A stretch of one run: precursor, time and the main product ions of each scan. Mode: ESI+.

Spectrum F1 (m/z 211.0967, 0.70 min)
(82.0418,222)
(111.0703,146)
(114.0934,208)
(156.0821,229)
(162.1037,132)
(168.0677,1000)
(169.0753,333)
(181.0838,188)
(182.0887,160)
(183.0939,97)
(196.0596,674)
(197.0647,375)

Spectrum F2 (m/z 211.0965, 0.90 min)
(90.0449,120)
(137.0471,100)
(138.1237,108)
(151.1054,80)
(154.0737,76)
(168.0664,1000)
(169.0723,128)
(177.0491,187)
(179.0564,120)
(182.0885,92)
(183.0916,283)
(192.0844,147)
(193.0786,100)
(195.0499,92)
(196.0636,275)
(197.0670,223)
(204.0537,100)
(208.0797,80)

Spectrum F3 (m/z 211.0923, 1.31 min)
(70.0646,92)
(98.0477,121)
(103.0583,73)
(111.0568,105)
(131.0476,127)
(141.0986,105)
(152.0470,96)
(153.0626,64)
(154.0658,96)
(156.0819,102)
(164.0489,64)
(166.0552,124)
(167.0670,137)
(168.0681,1000)
(169.0709,124)
(182.0885,80)
(183.0881,433)
(184.0981,61)
(188.7980,121)
(196.0662,863)
(197.0700,245)

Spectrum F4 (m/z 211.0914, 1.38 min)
(98.0603,43)
(118.0346,49)
(126.1041,74)
(138.1386,67)
(144.0744,54)
(155.0562,67)
(168.0684,1000)
(169.0726,74)
(178.0512,47)
(181.0791,47)
(182.0837,47)
(183.0914,285)
(192.0612,74)
(193.0784,67)
(196.0624,243)
(197.0578,56)

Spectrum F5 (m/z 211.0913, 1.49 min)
(131.0621,59)
(138.1235,64)
(139.0540,59)
(146.1090,51)
(154.0735,53)
(168.0695,809)
(169.0749,115)
(170.0543,47)
(183.0905,270)
(184.0878,53)
(195.0585,57)
(196.0651,397)
(197.0686,176)
(211.0876,1000)

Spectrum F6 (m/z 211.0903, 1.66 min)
(84.9536,45)
(114.0932,39)
(117.0603,32)
(119.0618,33)
(138.1203,29)
(154.0681,38)
(167.0609,31)
(168.0671,726)
(169.0005,34)
(169.0725,137)
(170.0711,35)
(181.0720,103)
(182.0876,85)
(183.0935,243)
(184.0946,84)
(185.0951,33)
(193.0789,49)
(194.0760,31)
(196.0615,343)
(197.0640,52)
(198.0744,32)
(211.0881,1000)

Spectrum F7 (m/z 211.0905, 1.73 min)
(71.0682,18)
(95.0515,18)
(110.0717,20)
(141.0564,21)
(142.0519,18)
(156.0663,18)
(167.0614,20)
(168.0680,875)
(169.0724,80)
(181.0777,24)
(182.0841,64)
(183.0907,314)
(184.0940,48)
(193.0793,27)
(196.0619,308)
(197.0652,39)
(198.0728,18)
(211.0878,1000)

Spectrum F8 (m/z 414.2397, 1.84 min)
(70.0639,62)
(71.0681,70)
(72.0710,30)
(86.0972,76)
(101.0750,31)
(116.0694,59)
(127.0867,31)
(130.0497,91)
(143.1191,60)
(147.0770,294)
(148.0805,30)
(157.1349,29)
(171.1489,35)
(195.0677,37)
(213.1231,323)
(214.1272,65)
(227.0957,201)
(228.1158,48)
(244.1310,1000)
(245.1371,85)
(280.1236,35)
(299.1573,30)

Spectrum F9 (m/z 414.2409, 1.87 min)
(70.0662,38)
(84.0456,31)
(86.0918,32)
(116.0719,51)
(127.0868,22)
(130.0517,67)
(141.0608,21)
(143.1194,116)
(147.0771,591)
(148.0810,50)
(171.1164,26)
(199.1035,29)
(213.1244,404)
(214.1303,47)
(226.1203,39)
(227.1034,102)
(228.1133,35)
(237.1669,24)
(244.1319,1000)
(245.1346,136)
(410.4648,25)

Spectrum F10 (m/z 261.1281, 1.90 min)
(70.0668,318)
(77.0399,80)
(91.0552,143)
(98.0552,312)
(107.0503,708)
(111.0904,92)
(113.0743,77)
(121.0803,103)
(136.0773,1000)
(137.0620,86)
(142.0725,92)
(147.0493,86)
(151.0897,109)
(153.0627,120)
(154.0731,960)
(155.0847,275)
(164.0673,86)
(173.0376,92)
(175.0638,229)
(188.1120,195)
(193.8055,77)
(212.8884,112)

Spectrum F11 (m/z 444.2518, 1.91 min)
(70.0615,62)
(86.0972,147)
(109.0774,45)
(130.0426,44)
(131.1133,45)
(147.0772,214)
(173.1285,225)
(174.1312,56)
(193.0963,50)
(200.1448,49)
(201.1269,65)
(209.1107,46)
(211.1435,55)
(227.1028,175)
(231.0978,264)
(244.1293,1000)
(245.1218,77)
(247.1266,39)
(261.1155,55)
(263.1077,40)
(284.1245,39)
(348.1597,40)

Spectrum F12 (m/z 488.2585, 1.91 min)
(86.0972,118)
(102.0530,161)
(120.0822,220)
(136.0788,113)
(147.0742,451)
(182.0432,559)
(199.1120,120)
(215.1426,131)
(217.1300,377)
(228.1446,105)
(229.1557,1000)
(230.1568,133)
(243.1315,241)
(244.1292,469)
(245.1278,200)
(246.1338,167)
(286.1729,115)
(288.1657,141)
(341.1823,592)
(373.1621,103)
(409.1982,133)
(414.9449,169)

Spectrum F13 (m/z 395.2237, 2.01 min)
(110.0715,906)
(111.0768,127)
(123.0572,195)
(155.0930,894)
(166.0550,179)
(168.0983,115)
(183.1432,148)
(217.1180,534)
(221.1012,158)
(233.1048,165)
(235.1221,139)
(238.1294,228)
(249.1000,391)
(266.1261,1000)
(300.1497,106)
(314.1728,144)
(327.0452,99)
(328.1451,226)
(339.1981,113)
(345.1566,193)
(346.1570,104)
(363.1763,183)

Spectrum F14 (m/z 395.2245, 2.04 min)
(70.0657,131)
(86.0968,82)
(110.0716,757)
(111.0763,68)
(155.0923,635)
(168.0896,66)
(178.1280,69)
(183.1450,74)
(199.1089,73)
(208.1042,67)
(209.0911,80)
(217.1182,342)
(221.1031,108)
(248.1147,116)
(249.0995,274)
(266.1243,1000)
(267.1303,71)
(322.1709,123)
(334.1832,81)
(339.2054,134)
(345.1669,125)
(363.1718,137)

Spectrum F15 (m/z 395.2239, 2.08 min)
(70.0665,203)
(110.0715,1000)
(155.0928,760)
(176.0825,69)
(181.0977,83)
(199.1085,74)
(217.1188,419)
(218.1277,117)
(221.1061,192)
(233.1026,86)
(235.1178,112)
(248.1162,164)
(249.0988,393)
(266.1266,980)
(267.1287,60)
(300.1398,80)
(314.1698,88)
(322.1799,68)
(339.2007,94)
(345.1664,142)
(346.1714,62)
(363.1760,100)

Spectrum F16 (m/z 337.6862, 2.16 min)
(70.0668,165)
(84.0414,101)
(86.0972,110)
(110.0716,90)
(124.1222,84)
(130.0541,93)
(136.0755,313)
(143.1182,475)
(144.1234,154)
(147.0764,644)
(148.0691,90)
(177.1170,90)
(182.1402,104)
(187.1290,81)
(188.0981,99)
(193.0964,104)
(197.0581,133)
(233.1319,623)
(244.1288,1000)
(245.1118,128)
(261.1429,130)
(290.1549,93)

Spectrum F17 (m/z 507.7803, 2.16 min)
(72.0818,27)
(116.0730,48)
(169.1358,49)
(171.1496,208)
(197.1296,77)
(199.1438,240)
(213.1249,1000)
(214.1225,38)
(217.1186,24)
(244.1274,30)
(279.1537,24)
(298.2125,45)
(312.1917,44)

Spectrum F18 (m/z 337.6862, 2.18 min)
(70.0657,343)
(71.0682,101)
(72.0799,504)
(100.0780,140)
(110.0650,153)
(116.0764,104)
(119.0481,104)
(130.0513,419)
(136.0734,375)
(137.0781,178)
(141.0988,186)
(143.1202,419)
(147.0753,655)
(169.0919,167)
(171.1121,192)
(209.0650,123)
(227.1047,356)
(233.1308,1000)
(244.1292,696)
(245.1387,115)
(261.1271,200)
(262.1263,123)

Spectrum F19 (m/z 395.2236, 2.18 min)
(110.0744,257)
(140.0710,125)
(143.1124,181)
(148.0497,155)
(155.0907,352)
(166.0875,141)
(168.0943,178)
(180.0731,125)
(181.0924,155)
(211.1399,151)
(217.1168,783)
(231.1393,125)
(245.1125,135)
(248.1149,138)
(249.1055,303)
(266.1286,1000)
(274.0865,128)
(276.1693,155)
(339.2184,151)
(346.1531,145)
(363.1884,138)
(393.2101,125)

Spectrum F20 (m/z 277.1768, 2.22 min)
(70.0681,242)
(85.0387,67)
(86.0964,323)
(124.0444,74)
(130.0512,395)
(147.0768,145)
(152.0832,113)
(165.1415,71)
(169.1330,397)
(170.1381,183)
(181.1304,139)
(183.1500,901)
(194.1303,99)
(197.1284,74)
(199.0859,76)
(211.1427,1000)
(212.1434,160)
(227.1037,311)
(228.1259,97)
(243.1037,76)
(244.1343,227)
(264.2120,134)

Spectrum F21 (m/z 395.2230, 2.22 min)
(70.0617,185)
(86.0974,177)
(110.0729,1000)
(136.0791,230)
(137.0773,136)
(155.0917,381)
(183.1517,302)
(205.0952,140)
(208.1078,136)
(209.1015,151)
(211.1435,291)
(217.1208,226)
(229.1558,283)
(244.1265,166)
(248.1185,158)
(249.1016,302)
(266.1297,830)
(270.1542,136)
(345.1550,140)
(346.1501,151)
(363.1793,279)
(365.2179,140)

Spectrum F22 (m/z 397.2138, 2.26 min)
(70.0635,165)
(84.0632,76)
(86.1032,84)
(110.0721,706)
(116.0695,112)
(155.0944,373)
(156.0776,145)
(169.0579,139)
(180.1101,82)
(183.1494,323)
(197.1299,141)
(217.1221,384)
(218.0912,87)
(221.1044,171)
(229.1558,1000)
(230.1464,93)
(249.0984,112)
(258.1307,110)
(266.1244,542)
(328.1428,89)
(339.2009,105)
(363.1716,103)

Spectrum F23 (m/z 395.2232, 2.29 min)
(70.0670,126)
(110.0734,651)
(120.0786,91)
(155.0951,610)
(176.1063,124)
(181.0934,104)
(195.1122,94)
(217.1219,459)
(220.1194,128)
(229.1540,146)
(233.1366,126)
(236.1176,128)
(238.1221,156)
(249.0982,382)
(266.1257,1000)
(267.1392,122)
(276.1842,104)
(293.2030,118)
(303.1640,108)
(322.1839,171)
(328.1381,104)
(345.1693,228)

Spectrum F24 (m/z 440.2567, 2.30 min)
(70.0668,51)
(86.0972,72)
(116.0729,35)
(141.1022,84)
(155.1200,46)
(183.1398,115)
(184.1449,28)
(186.1188,39)
(200.1398,211)
(201.1444,42)
(211.1445,137)
(212.1042,24)
(213.1239,1000)
(214.1273,78)
(215.1347,38)
(217.1193,40)
(229.1553,115)
(230.1088,34)
(244.1369,30)
(326.2023,45)
(332.6720,25)
(389.3322,25)

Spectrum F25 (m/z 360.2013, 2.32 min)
(70.0660,100)
(71.0681,25)
(98.0633,28)
(104.0537,145)
(153.1021,21)
(181.1004,60)
(183.1490,53)
(201.1086,36)
(217.1281,46)
(229.1574,1000)
(230.1586,162)
(306.1457,26)
(312.1979,42)

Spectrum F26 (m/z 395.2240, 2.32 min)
(70.0673,164)
(84.0455,262)
(86.0915,115)
(110.0733,509)
(138.0638,143)
(151.0819,168)
(155.0941,995)
(165.1011,171)
(166.0578,115)
(175.0953,143)
(181.0917,294)
(208.1138,135)
(217.1186,243)
(221.1135,185)
(249.1008,399)
(266.1265,1000)
(300.1453,122)
(314.1754,196)
(322.1798,122)
(328.1389,117)
(339.1942,119)
(363.1842,140)

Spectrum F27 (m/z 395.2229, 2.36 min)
(91.0518,87)
(110.0719,529)
(116.0719,117)
(141.0988,87)
(155.0938,1000)
(176.0838,223)
(178.0941,95)
(182.1245,103)
(199.1093,89)
(217.1208,262)
(221.1079,149)
(230.1519,101)
(232.0803,105)
(249.1004,191)
(266.1277,889)
(267.1259,173)
(289.8513,115)
(301.1507,145)
(329.0319,93)
(339.2028,125)
(345.1775,119)
(363.1766,173)

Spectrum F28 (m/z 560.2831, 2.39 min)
(70.0669,72)
(86.0945,72)
(141.1015,255)
(169.0972,281)
(171.0902,73)
(185.1633,196)
(197.1248,81)
(201.1235,61)
(213.1607,105)
(217.1336,93)
(219.1322,114)
(229.1553,156)
(244.1309,248)
(245.1157,1000)
(246.1236,108)
(263.1407,216)
(316.1644,141)
(317.1749,64)
(330.1695,69)
(342.1897,72)
(360.1938,146)
(361.2029,76)

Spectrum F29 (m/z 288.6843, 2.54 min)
(86.0973,285)
(93.0453,125)
(98.0605,91)
(109.9780,81)
(110.0711,1000)
(116.0718,376)
(136.0863,72)
(138.0265,85)
(150.0886,88)
(153.0943,100)
(178.1334,555)
(179.1418,119)
(181.1009,163)
(206.1297,144)
(215.1172,72)
(223.1590,987)
(224.1620,97)
(229.1761,78)
(249.1030,85)
(251.1514,151)
(252.1563,72)
(278.2174,110)

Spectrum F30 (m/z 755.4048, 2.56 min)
(70.0666,29)
(86.0965,95)
(167.0826,70)
(184.1077,87)
(195.0766,49)
(203.0688,45)
(212.1039,533)
(213.1066,47)
(229.1563,1000)
(230.1580,103)
(300.1225,25)
(309.1483,69)
(316.1508,96)
(325.1869,28)
(326.1789,47)
(343.1996,51)
(413.1982,58)
(423.2303,32)
(440.2524,543)
(441.2538,151)
(510.2193,48)
(527.2476,46)

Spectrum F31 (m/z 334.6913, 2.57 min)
(70.0670,303)
(86.0946,233)
(112.1209,89)
(125.0753,171)
(141.0989,312)
(150.0608,184)
(156.0997,599)
(167.0808,390)
(184.1046,182)
(186.1110,100)
(195.0798,119)
(201.1243,1000)
(211.1493,95)
(212.1049,393)
(213.0976,163)
(217.1228,89)
(225.1065,122)
(229.1538,607)
(230.1648,138)
(239.1480,114)
(264.1308,160)
(309.1464,230)

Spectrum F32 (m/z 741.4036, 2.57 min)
(155.0818,334)
(183.1534,163)
(211.1347,178)
(213.0876,180)
(229.1676,131)
(230.1152,1000)
(244.1358,169)
(245.1316,140)
(252.1335,294)
(326.2181,131)
(337.2283,372)
(338.2402,127)
(365.2236,249)
(370.2048,154)
(371.2082,149)
(399.1972,136)
(441.2421,143)
(484.2898,301)
(512.2874,855)
(513.2893,198)
(594.3458,156)
(741.3981,343)

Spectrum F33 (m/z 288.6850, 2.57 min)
(70.0610,119)
(84.0808,134)
(86.1003,141)
(93.0406,114)
(110.0743,924)
(111.0725,164)
(115.0692,116)
(116.0739,288)
(158.0552,114)
(161.1072,169)
(166.0967,101)
(178.1325,856)
(179.1371,144)
(181.1049,88)
(183.1530,114)
(202.1102,109)
(206.1308,151)
(223.1564,1000)
(224.1629,194)
(225.1606,99)
(251.1543,220)
(270.1803,146)

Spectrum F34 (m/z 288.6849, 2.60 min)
(70.0642,62)
(93.0444,37)
(95.0600,136)
(110.0734,1000)
(111.0751,84)
(116.0697,115)
(130.0720,34)
(139.0695,38)
(143.0591,37)
(149.1065,33)
(166.0638,57)
(166.1213,34)
(178.1352,519)
(179.1379,71)
(183.1476,46)
(193.1264,35)
(206.1289,117)
(223.1554,756)
(224.1594,52)
(251.1514,230)
(252.1600,63)
(270.1960,35)

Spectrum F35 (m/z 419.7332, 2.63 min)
(120.0810,136)
(127.0854,189)
(155.0807,863)
(183.1495,925)
(213.0983,348)
(217.1319,760)
(218.1382,256)
(224.1421,134)
(230.1155,1000)
(240.1691,176)
(245.1281,265)
(246.1275,189)
(252.1328,869)
(257.1267,234)
(268.1878,139)
(289.0054,187)
(301.9336,167)
(302.1516,240)
(307.0166,142)
(337.2271,841)
(371.1998,245)
(399.1954,348)

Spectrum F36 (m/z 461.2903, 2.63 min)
(70.0652,161)
(147.0818,37)
(153.1338,41)
(160.0812,37)
(167.1167,36)
(169.1325,395)
(185.1810,38)
(197.1252,150)
(205.1115,42)
(215.0799,38)
(217.1329,48)
(223.1434,43)
(251.1464,100)
(263.1407,1000)
(264.1433,91)
(277.1341,38)
(318.2415,40)
(360.1952,621)
(361.1970,209)
(362.1858,78)
(364.2224,53)
(442.9692,42)

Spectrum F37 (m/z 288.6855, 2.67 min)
(70.0666,181)
(93.0452,22)
(95.0604,161)
(98.0604,41)
(108.0679,24)
(110.0725,1000)
(111.0741,109)
(116.0712,255)
(138.0638,50)
(166.0916,26)
(178.1340,725)
(179.1411,84)
(183.1516,37)
(201.0418,24)
(206.1280,118)
(222.1655,34)
(223.1551,820)
(224.1548,50)
(234.1236,26)
(245.1248,22)
(251.1494,292)
(252.1577,48)

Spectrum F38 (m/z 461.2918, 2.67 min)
(70.0651,89)
(98.0592,84)
(126.0612,74)
(140.1429,94)
(167.1165,111)
(169.1307,262)
(170.1376,67)
(187.1027,72)
(197.1343,198)
(216.1330,72)
(229.1566,82)
(233.1231,74)
(239.1045,104)
(263.1392,1000)
(264.1492,104)
(291.2198,74)
(315.1330,114)
(337.1864,72)
(360.1957,490)
(361.1999,149)
(362.1985,139)
(364.2253,131)

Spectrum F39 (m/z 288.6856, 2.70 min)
(70.0628,55)
(83.0623,31)
(86.0972,66)
(93.0452,57)
(95.0592,107)
(110.0712,1000)
(111.0738,63)
(116.0699,231)
(138.0660,48)
(166.0635,33)
(178.1372,529)
(179.1353,70)
(188.1224,37)
(193.1318,26)
(206.1298,50)
(223.1559,699)
(224.1609,96)
(233.1375,27)
(234.1237,31)
(235.9414,28)
(251.1541,201)
(285.1710,27)

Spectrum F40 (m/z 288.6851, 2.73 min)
(70.0646,155)
(83.0592,89)
(86.0972,120)
(93.0470,82)
(95.0614,53)
(110.0716,1000)
(111.0734,65)
(116.0711,334)
(121.0455,37)
(138.0658,111)
(149.1064,88)
(155.0963,28)
(178.1351,768)
(179.1367,79)
(206.1289,82)
(218.1334,35)
(223.1567,877)
(224.1576,132)
(233.1413,47)
(234.1240,113)
(236.1375,37)
(251.1529,182)

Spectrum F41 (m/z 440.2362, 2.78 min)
(129.1068,149)
(138.0639,80)
(159.0746,105)
(167.1077,85)
(183.1487,476)
(184.1539,113)
(209.0925,87)
(211.1460,193)
(213.1253,185)
(214.0807,108)
(226.1520,159)
(229.1542,1000)
(264.1703,85)
(276.2010,100)
(294.1536,95)
(310.1630,93)
(312.7390,95)
(326.2079,561)
(327.2035,157)
(329.1935,85)
(402.0370,85)
(404.8280,90)

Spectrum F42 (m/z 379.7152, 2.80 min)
(70.0678,387)
(72.0828,108)
(84.0455,100)
(102.0578,141)
(118.0876,151)
(120.0817,135)
(141.1046,161)
(143.1156,175)
(169.1255,106)
(171.1113,329)
(183.1118,199)
(199.1097,551)
(200.1089,95)
(215.1169,66)
(217.1331,1000)
(218.1338,141)
(227.1027,281)
(229.1250,220)
(245.1300,446)
(268.1657,103)
(298.1520,138)
(326.1649,136)

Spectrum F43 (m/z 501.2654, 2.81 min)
(70.0664,298)
(127.0905,167)
(136.0748,342)
(155.0810,544)
(183.1495,643)
(184.0745,476)
(199.1213,170)
(213.0832,768)
(217.1340,295)
(229.0982,607)
(230.1160,1000)
(231.1172,280)
(233.1314,229)
(245.1274,211)
(252.1347,259)
(261.1228,521)
(301.1944,324)
(318.1526,238)
(337.2189,485)
(365.2236,262)
(387.2093,170)
(408.1978,185)

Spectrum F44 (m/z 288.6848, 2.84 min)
(70.0654,141)
(84.0397,66)
(110.0721,1000)
(111.0770,134)
(116.0679,166)
(117.8894,71)
(125.1041,77)
(164.0980,66)
(178.1348,531)
(179.1391,71)
(181.1094,61)
(183.1481,73)
(187.1028,64)
(192.1410,64)
(206.1316,64)
(216.0530,59)
(223.1567,918)
(224.1546,80)
(233.1690,68)
(251.1514,276)
(252.1584,128)
(270.1822,130)

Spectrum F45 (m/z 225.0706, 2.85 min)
(119.0411,47)
(128.0587,61)
(152.0482,226)
(153.0570,42)
(154.0439,73)
(170.0601,116)
(171.0548,184)
(178.0514,59)
(179.0621,1000)
(180.0636,148)
(181.0751,36)
(191.1174,33)
(197.0703,50)
(198.0673,57)
(206.0619,59)
(207.0567,311)
(208.0571,64)
(225.0703,290)

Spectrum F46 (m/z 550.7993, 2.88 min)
(70.0636,134)
(116.0694,125)
(136.0744,219)
(155.0838,354)
(183.1491,262)
(213.0879,139)
(217.1302,181)
(229.1524,98)
(230.1141,1000)
(231.1197,123)
(235.1433,157)
(240.1849,132)
(245.1281,275)
(253.1209,107)
(269.1652,110)
(337.2216,662)
(365.2257,148)
(399.2144,98)
(438.2053,98)
(439.2008,255)
(440.1938,121)
(496.2526,148)

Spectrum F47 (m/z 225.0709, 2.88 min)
(95.0852,40)
(129.0488,46)
(152.0507,162)
(153.0496,52)
(170.0611,97)
(179.0620,1000)
(180.0600,211)
(181.0731,56)
(182.1402,34)
(184.0757,47)
(197.0712,40)
(206.9228,29)
(207.0570,349)
(208.0652,25)
(225.0703,193)

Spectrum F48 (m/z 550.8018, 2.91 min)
(133.0594,71)
(136.0755,219)
(155.0823,196)
(183.1475,303)
(211.1421,65)
(213.0886,171)
(217.1314,104)
(218.1377,93)
(229.1555,153)
(230.1137,1000)
(231.1188,66)
(235.1448,162)
(240.1738,59)
(245.1261,145)
(252.1355,195)
(253.1375,58)
(263.1375,142)
(337.2236,258)
(338.2307,150)
(365.2173,249)
(366.2202,87)
(399.1999,61)

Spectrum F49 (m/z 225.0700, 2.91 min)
(130.0389,29)
(152.0548,35)
(170.0627,35)
(171.0533,53)
(179.0605,1000)
(180.0646,202)
(193.0872,25)
(196.0748,36)
(197.0668,41)
(207.0557,405)
(208.0509,114)
(225.0674,207)

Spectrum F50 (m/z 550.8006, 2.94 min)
(70.0657,108)
(136.0757,310)
(155.0827,269)
(183.1513,459)
(211.1490,187)
(213.0811,214)
(217.1342,231)
(226.1562,101)
(229.1578,183)
(230.1143,1000)
(231.1159,127)
(235.1467,320)
(245.1300,244)
(252.1371,124)
(253.1333,77)
(263.1429,141)
(303.2197,97)
(337.2266,491)
(338.2332,127)
(365.2219,341)
(399.1930,108)
(485.2951,76)

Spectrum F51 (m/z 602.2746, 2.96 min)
(70.0654,300)
(148.0806,99)
(167.0810,309)
(183.1568,134)
(213.0946,187)
(215.0830,105)
(217.1349,1000)
(218.1366,187)
(229.1489,181)
(240.1408,111)
(245.1305,338)
(263.1411,137)
(277.1658,120)
(312.1385,128)
(324.1245,108)
(337.2253,160)
(340.1318,639)
(360.1938,227)
(361.1843,125)
(362.1922,157)
(365.1321,105)
(441.2133,102)

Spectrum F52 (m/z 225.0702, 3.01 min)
(102.0322,29)
(120.0447,51)
(125.0401,25)
(128.0444,51)
(147.1901,34)
(152.0498,109)
(153.0494,56)
(159.0667,30)
(170.0585,38)
(171.0471,73)
(172.0672,25)
(179.0608,1000)
(180.0698,104)
(181.0702,35)
(195.0769,35)
(196.0842,49)
(197.0789,35)
(207.0563,251)
(208.0569,57)
(209.0539,32)
(225.0695,87)

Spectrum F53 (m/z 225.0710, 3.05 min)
(147.0585,27)
(150.0339,34)
(151.0427,49)
(152.0500,126)
(153.0474,37)
(170.0629,21)
(171.0487,30)
(178.0379,36)
(179.0604,1000)
(180.0596,208)
(181.0670,59)
(182.0800,45)
(195.0588,36)
(197.0718,80)
(198.0766,21)
(207.0561,615)
(208.0587,122)
(225.0690,176)

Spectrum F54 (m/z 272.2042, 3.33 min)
(159.0663,237)
(165.1040,102)
(172.0757,175)
(184.0761,258)
(185.0794,177)
(186.0869,116)
(198.0887,56)
(200.1033,56)
(227.1602,89)
(228.1546,86)
(237.0297,54)
(260.0869,62)
(270.1855,581)
(272.2010,1000)

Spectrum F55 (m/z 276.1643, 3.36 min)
(123.1159,96)
(130.0573,113)
(132.0420,113)
(159.0681,467)
(162.0596,122)
(173.0771,139)
(174.0578,202)
(175.0644,420)
(183.0706,96)
(184.0703,152)
(186.0656,126)
(189.0805,109)
(198.0928,146)
(200.0713,195)
(202.0918,162)
(204.0903,106)
(216.1022,219)
(227.0486,116)
(258.1458,1000)
(259.1506,351)
(274.1832,444)
(276.1620,252)

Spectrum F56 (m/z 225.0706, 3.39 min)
(152.0502,93)
(153.0443,48)
(170.0599,31)
(171.0551,34)
(179.0615,1000)
(180.0634,195)
(197.0712,64)
(207.0560,270)
(208.0591,62)
(225.0674,124)

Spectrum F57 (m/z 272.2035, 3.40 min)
(123.0876,50)
(132.0566,52)
(140.0482,54)
(146.0554,59)
(158.0585,58)
(159.0672,455)
(160.0787,95)
(161.0746,54)
(162.0468,67)
(168.0803,59)
(172.0778,148)
(173.0780,87)
(174.0595,50)
(176.0667,52)
(184.0762,226)
(185.0792,52)
(198.0795,52)
(199.0856,65)
(209.0648,50)
(256.1338,54)
(270.1886,508)
(272.2025,1000)

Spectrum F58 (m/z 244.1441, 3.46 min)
(104.0509,192)
(130.0586,192)
(146.0554,175)
(156.0765,442)
(158.0604,692)
(159.0713,725)
(160.0755,308)
(162.0550,1000)
(163.0628,217)
(172.0723,292)
(173.0855,217)
(183.0667,242)
(184.0754,900)
(185.0839,825)
(186.0815,133)
(212.1115,217)
(214.0952,158)
(242.1496,242)

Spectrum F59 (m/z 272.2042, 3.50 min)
(124.0016,58)
(144.0824,40)
(145.0634,51)
(158.9541,36)
(159.0692,598)
(160.0816,111)
(172.0763,284)
(173.0771,47)
(175.0653,190)
(177.0493,60)
(181.0666,38)
(184.0766,163)
(185.0759,49)
(186.0922,89)
(189.0786,40)
(198.0844,62)
(207.0697,71)
(222.0911,38)
(242.1502,40)
(243.0736,53)
(270.1837,420)
(272.2048,1000)

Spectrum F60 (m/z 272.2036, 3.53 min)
(146.0577,62)
(149.0827,34)
(159.0689,303)
(160.0869,34)
(168.0826,31)
(172.0803,235)
(173.0852,55)
(175.0641,46)
(178.0512,35)
(182.0938,30)
(183.0616,54)
(184.0768,249)
(185.0807,178)
(186.0795,58)
(198.0910,38)
(199.0853,47)
(200.1119,30)
(202.0824,63)
(204.0535,30)
(227.9615,30)
(270.1848,322)
(272.2031,1000)

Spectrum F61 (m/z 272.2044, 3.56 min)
(115.0620,101)
(145.0477,72)
(159.0689,1000)
(160.0727,330)
(168.0736,82)
(171.0616,129)
(172.0764,333)
(173.0828,75)
(174.0929,110)
(175.0564,160)
(184.0750,896)
(185.0836,532)
(186.0884,195)
(188.0666,138)
(198.1005,119)
(200.1118,79)
(209.0829,75)
(214.1269,91)
(228.1443,110)
(256.1640,75)
(260.1171,85)
(270.1869,915)

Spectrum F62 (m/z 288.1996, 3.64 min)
(145.0435,291)
(146.0609,238)
(158.0614,295)
(159.0669,595)
(160.0611,176)
(161.0746,167)
(162.0523,357)
(163.0571,214)
(172.0777,405)
(174.0549,171)
(175.0625,881)
(176.0668,157)
(183.0693,291)
(184.0758,367)
(185.0769,181)
(188.0691,376)
(198.0928,357)
(199.0956,224)
(270.1848,1000)
(271.1850,238)
(272.1568,171)
(286.1824,591)

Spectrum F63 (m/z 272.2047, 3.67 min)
(120.0377,17)
(128.0371,17)
(158.0764,17)
(159.0676,386)
(160.0712,55)
(167.0755,17)
(168.0818,24)
(172.0767,133)
(173.0874,35)
(174.0904,41)
(175.0568,26)
(183.0706,17)
(184.0767,310)
(185.0830,90)
(186.0875,46)
(187.0951,34)
(188.0814,15)
(198.0886,90)
(228.1448,14)
(244.1680,17)
(270.1887,200)
(272.2019,1000)

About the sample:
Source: Pseudomonas aeruginosa
Instrument: microTOF LC
Study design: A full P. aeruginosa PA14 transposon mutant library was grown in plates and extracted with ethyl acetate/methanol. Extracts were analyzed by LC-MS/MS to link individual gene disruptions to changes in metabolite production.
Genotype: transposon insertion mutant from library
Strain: PA14
Extract: ethyl acetate/methanol
Title: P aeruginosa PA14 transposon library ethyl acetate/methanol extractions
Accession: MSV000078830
